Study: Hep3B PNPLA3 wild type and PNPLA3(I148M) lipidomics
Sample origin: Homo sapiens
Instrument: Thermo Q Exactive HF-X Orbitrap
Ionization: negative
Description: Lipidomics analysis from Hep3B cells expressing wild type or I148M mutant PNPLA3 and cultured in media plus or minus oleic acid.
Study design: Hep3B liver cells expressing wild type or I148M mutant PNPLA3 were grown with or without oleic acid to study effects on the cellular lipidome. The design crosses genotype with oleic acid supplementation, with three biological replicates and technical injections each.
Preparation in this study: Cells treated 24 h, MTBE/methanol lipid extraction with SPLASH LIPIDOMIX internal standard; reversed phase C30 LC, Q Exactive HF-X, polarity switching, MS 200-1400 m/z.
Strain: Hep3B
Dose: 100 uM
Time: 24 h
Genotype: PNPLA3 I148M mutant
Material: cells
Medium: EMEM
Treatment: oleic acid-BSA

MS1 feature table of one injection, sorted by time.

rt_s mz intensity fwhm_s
1027 736.5848 8.6e4 8
1027 274.9770 5.1e4 9
1027 1224.8194 5.0e4 4
1028 348.9542 5.3e4 13
1029 843.5933 1.0e5 41
1029 983.7323 8.6e4 11
1031 723.6272 7.4e4 6
1031 720.5904 5.5e4 24
1031 1077.7354 4.5e4 9
1032 736.6121 2.0e5 5
1032 696.6076 8.1e4 5
1032 848.6945 4.5e4 8
1033 668.6207 2.6e5 6
1033 921.6798 4.4e4 28
1034 888.6708 3.2e5 24
1034 873.6415 5.7e4 19
1035 891.6709 6.1e4 20
1035 986.6070 4.5e4 5
1035 694.6340 2.2e5 6
1035 918.6192 1.3e5 5
1035 762.6246 1.1e5 4
1035 1200.6309 4.3e4 20
1036 876.6433 1.4e5 6
1036 1035.7642 1.3e5 7
1036 872.6387 1.2e5 17
1036 922.6899 4.8e4 31
1037 1029.8681 1.4e5 12
1037 1064.6579 1.2e5 18
1037 898.6827 4.8e4 15
1038 820.6454 1.4e5 18
1038 1001.8413 1.3e5 6
1038 989.6496 1.2e5 13
1038 811.5816 8.4e4 89
1038 778.6385 7.1e4 14
1038 945.7278 5.8e4 16
1038 1125.8490 5.5e4 6
1038 1193.6099 4.7e4 13
1039 991.9032 1.8e5 7
1039 1059.8891 1.7e5 6
1039 1199.6283 6.6e4 19
1039 869.6090 5.1e4 10
1039 1109.6468 4.2e4 11
1040 995.6663 4.2e5 18
1040 780.6344 1.6e5 6
1040 712.6465 1.3e5 5
1040 802.6240 1.2e5 8
1040 1131.6409 1.1e5 19
1040 849.6624 1.1e5 16
1040 1057.6375 8.1e4 18
1040 1011.6404 6.0e4 14
1040 943.6532 5.8e4 20
1040 713.5377 5.6e4 22
1040 973.6715 5.3e4 20
1040 982.6728 5.1e4 16
1040 917.6503 5.1e4 17
1040 860.1570 4.0e4 15
1041 1208.8254 2.2e5 6
1041 1063.6544 1.9e5 20
1041 890.6700 1.1e5 22
1041 685.5061 6.7e4 76
1041 1674.3814 5.5e4 12
1041 236.1052 5.5e4 18
1041 852.3936 4.3e4 12
1042 664.6253 3.3e5 6
1042 732.6126 2.3e5 4
1042 896.6757 1.8e5 21
1042 629.4434 5.9e4 24
1042 297.2435 5.3e4 23
1043 1125.6237 6.7e4 14
1043 944.6620 5.3e4 17
1044 670.5916 3.7e5 7
1044 697.6103 2.8e5 6
1044 634.6146 2.4e5 7
1044 794.5968 6.4e4 7
1044 650.5168 4.1e4 19
1044 757.6471 4.1e4 49
1044 778.6161 1.4e5 4
1044 510.4973 1.1e5 99
1044 1132.6440 6.9e4 18
1044 876.6835 5.7e4 14
1044 911.7061 4.6e4 16
1045 826.6336 1.9e5 7
1045 710.6279 1.5e5 4
1045 668.6209 1.4e5 5
1045 795.5923 6.5e4 13
1047 1310.1209 3.9e5 6
1048 1378.1079 1.3e5 8
1048 662.6094 5.8e4 4
1049 1290.1531 6.1e4 7
1050 694.6352 1.1e5 5
1050 764.6060 5.2e4 8
1051 870.7044 1.1e5 6
1051 810.6405 4.0e4 7
1053 242.9945 4.9e4 28
1054 862.6546 5.9e4 25
1055 706.6360 3.1e5 5
1055 1046.7728 4.8e4 5
1056 774.6228 2.8e5 5
1056 814.6356 1.9e5 6
1056 852.6492 1.6e5 7
1056 867.6686 8.7e4 33
1057 758.6083 1.5e5 5
1057 812.5851 4.5e4 66
1059 784.6232 2.1e5 7
1059 710.6222 1.4e5 7
1059 737.6418 1.2e5 5
1059 674.6459 6.6e4 5
1059 834.6289 6.5e4 6
1060 866.6650 1.6e5 31
1061 747.6151 1.6e5 14
1061 704.6572 4.8e4 6
1062 720.6136 3.0e5 5
1062 762.6274 2.6e5 5
1062 695.6389 2.0e5 6
1062 684.6077 6.2e4 5
1063 1085.7792 6.6e4 8
1064 682.6368 1.2e5 7
1064 750.6242 1.1e5 7
1064 864.6496 4.2e4 6
1065 985.7476 6.2e4 12
1068 786.6381 7.5e4 7
1068 1105.7671 1.6e5 7
1069 523.5096 2.1e5 134
1069 1173.7536 6.6e4 6
1069 567.5363 5.0e4 112
1070 854.6642 2.3e5 7
1070 204.9400 1.2e5 108
1070 214.4787 9.3e4 6
1070 234.9292 8.5e4 106
1071 241.9960 9.8e4 113
1071 748.6334 9.0e4 5
1071 668.6132 8.7e4 5
1071 700.0036 7.1e4 5
1071 689.3296 6.9e4 5
1071 694.3092 6.9e4 4
1071 295.2278 4.5e4 16
1071 230.9859 4.5e4 17
1071 248.8902 4.1e4 27
1072 780.6727 1.5e5 5
1072 236.9300 1.3e5 219
1072 1335.2465 1.1e5 4
1072 202.9391 9.7e4 35
1072 1334.2450 8.4e4 4
1072 214.4735 8.3e4 7
1072 727.6001 6.1e4 6
1072 728.5569 4.9e4 5
1072 302.8274 4.1e4 9
1073 486.9968 5.3e4 56
1074 884.7210 1.5e5 4
1074 314.1124 6.0e4 39
1074 1393.9166 5.4e4 10
1074 206.9421 4.6e4 54
1074 249.0341 4.2e4 25
1074 647.4661 4.1e4 52
1076 682.6369 5.5e4 5
1076 750.6247 4.2e4 5
1077 873.7078 2.3e5 21
1077 582.8808 4.5e4 71
1077 1394.9216 4.5e4 10
1080 802.6333 1.4e5 7
1081 844.5963 9.8e4 26
1082 896.6360 1.3e5 7
1082 719.5866 1.1e5 85
1082 843.5929 1.0e5 37
1082 860.5923 1.0e5 104
1082 964.6236 5.2e4 6
1082 743.6350 4.0e4 24
1084 762.6007 2.2e5 79
1084 720.6518 1.5e5 5
1084 788.6392 1.3e5 6
1084 242.9945 4.1e4 50
1085 708.6523 1.1e5 7
1085 776.6394 1.1e5 6
1085 1344.9048 6.6e4 12
1085 348.9541 5.1e4 79
1085 1039.9029 5.0e4 7
1088 230.9314 7.7e4 152
1089 764.6397 1.4e5 6
1089 666.6415 1.4e5 5
1089 1343.9024 9.1e4 12
1089 734.6291 6.7e4 6
1089 1345.9078 4.1e4 10
1090 696.6518 2.1e5 6
1091 1391.8987 6.8e4 9
1091 504.9365 4.3e4 12
1092 1420.9355 9.9e4 13
1094 1392.9023 4.7e4 10
1097 1417.9149 1.5e5 8
1097 697.4641 7.7e4 6
1097 1485.9011 4.8e4 10
1098 776.6392 2.8e5 6
1098 1446.9509 1.6e5 11
1098 698.6234 5.8e4 5
1098 692.6573 4.2e4 6
1099 715.6131 8.2e4 94
1101 696.6517 1.7e5 6
1101 1445.9457 1.7e5 15
1101 764.6396 7.2e4 6
1101 748.6171 4.3e4 37
1102 742.6316 6.0e4 105
